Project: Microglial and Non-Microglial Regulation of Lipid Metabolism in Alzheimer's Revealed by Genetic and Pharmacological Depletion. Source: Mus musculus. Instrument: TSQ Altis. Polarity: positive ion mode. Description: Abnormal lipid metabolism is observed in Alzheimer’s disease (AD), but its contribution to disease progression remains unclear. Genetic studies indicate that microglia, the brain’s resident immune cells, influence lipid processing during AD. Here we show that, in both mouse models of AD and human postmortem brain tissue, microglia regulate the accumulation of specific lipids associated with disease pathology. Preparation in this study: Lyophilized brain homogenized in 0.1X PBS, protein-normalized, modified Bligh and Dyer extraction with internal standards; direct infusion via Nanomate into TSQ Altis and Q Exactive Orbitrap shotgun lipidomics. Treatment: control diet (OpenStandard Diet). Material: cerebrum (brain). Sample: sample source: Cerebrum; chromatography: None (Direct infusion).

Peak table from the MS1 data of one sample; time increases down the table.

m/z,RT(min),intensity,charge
667.2,6.41,2.3e5,-
634.5,6.41,2.3e5,-
607.1,6.41,2.2e5,-
662.7,6.41,2.1e5,-
715.6,6.43,2.4e5,-
989.3,6.43,2.3e5,-
928.2,6.43,2.1e5,-
686.9,6.44,2.2e5,-
628.6,6.44,2.1e5,-
967.4,6.44,2.1e5,-
873.2,6.45,2.2e5,-
962.2,6.45,1.6e5,-
982.4,6.47,2.2e5,-
926.0,6.48,1.8e5,-
634.8,6.49,2.4e5,-
638.9,6.49,2.4e5,-
879.1,6.49,2.3e5,-
954.3,6.49,2.3e5,1
917.4,6.49,2.3e5,-
976.0,6.49,2.3e5,-
634.0,6.49,2.2e5,-
875.3,6.49,2.1e5,-
996.1,6.51,2.4e5,-
892.2,6.51,2.3e5,-
603.1,6.51,2.0e5,-
984.1,6.51,1.9e5,-
638.1,6.51,1.7e5,-
718.5,6.52,2.3e5,-
688.0,6.52,2.3e5,-
622.3,6.52,2.3e5,-
957.1,6.52,2.1e5,-
919.9,6.52,1.6e5,-
678.1,6.53,2.2e5,-
620.4,6.53,2.0e5,-
929.4,6.55,2.1e5,-
926.9,6.55,1.9e5,-
984.7,6.56,2.3e5,-
982.0,6.56,2.2e5,-
957.8,6.56,2.2e5,-
648.1,6.57,2.4e5,-
970.3,6.57,2.2e5,-
642.3,6.59,2.4e5,-
636.6,6.59,2.3e5,-
886.3,6.59,1.9e5,-
945.9,6.60,2.4e5,-
945.0,6.60,2.2e5,-
905.3,6.60,2.2e5,-
989.5,6.60,2.1e5,-
998.9,6.60,2.1e5,-
977.1,6.61,2.2e5,-
658.4,6.63,2.4e5,-
969.4,6.63,1.9e5,-
932.8,6.64,2.4e5,-
922.4,6.64,2.3e5,-
609.0,6.64,2.3e5,-
650.7,6.64,1.8e5,-
971.3,6.65,2.3e5,1
857.2,6.65,2.0e5,-
662.6,6.65,2.0e5,-
979.2,6.65,1.7e5,-
658.1,6.67,2.3e5,-
988.8,6.67,2.3e5,-
937.3,6.67,2.2e5,-
608.1,6.67,2.2e5,-
982.8,6.68,2.4e5,-
997.2,6.68,2.3e5,-
976.7,6.68,2.1e5,-
946.2,6.68,2.0e5,-
930.5,6.69,2.3e5,-
867.1,6.69,2.1e5,-
706.1,6.69,2.0e5,-
610.5,6.69,1.6e5,-
639.0,6.71,2.0e5,-
905.0,6.72,2.1e5,-
690.4,6.72,2.0e5,-
635.7,6.72,1.5e5,-
667.8,6.73,2.3e5,-
993.5,6.73,2.1e5,-
668.5,6.73,2.0e5,-
964.5,6.73,1.9e5,-
873.8,6.75,2.3e5,-
650.3,6.75,2.1e5,-
865.1,6.75,1.9e5,-
961.5,6.75,1.9e5,-
666.1,6.75,1.8e5,-
893.2,6.76,2.3e5,1
962.3,6.76,2.2e5,-
606.6,6.76,2.0e5,-
745.1,6.76,1.9e5,-
957.8,6.77,2.4e5,-
636.1,6.77,2.2e5,-
978.8,6.77,1.9e5,-
620.7,6.77,1.6e5,-
657.2,6.79,2.4e5,-
952.0,6.79,2.3e5,-
920.1,6.80,2.1e5,-
662.4,6.81,2.3e5,-
717.0,6.83,2.3e5,-
968.0,6.83,2.0e5,-
871.1,6.84,2.2e5,-
965.3,6.85,2.4e5,-
945.4,6.85,2.3e5,-
651.1,6.85,2.1e5,-
656.0,6.85,1.8e5,-
903.9,6.87,1.8e5,-
875.3,6.89,2.2e5,-
664.2,6.89,2.1e5,-
629.2,6.91,2.4e5,-
640.2,6.91,2.0e5,-
871.9,6.91,1.9e5,-
880.9,6.92,2.3e5,-
932.3,6.92,2.2e5,-
853.1,6.93,2.3e5,-
950.0,6.95,2.4e5,-
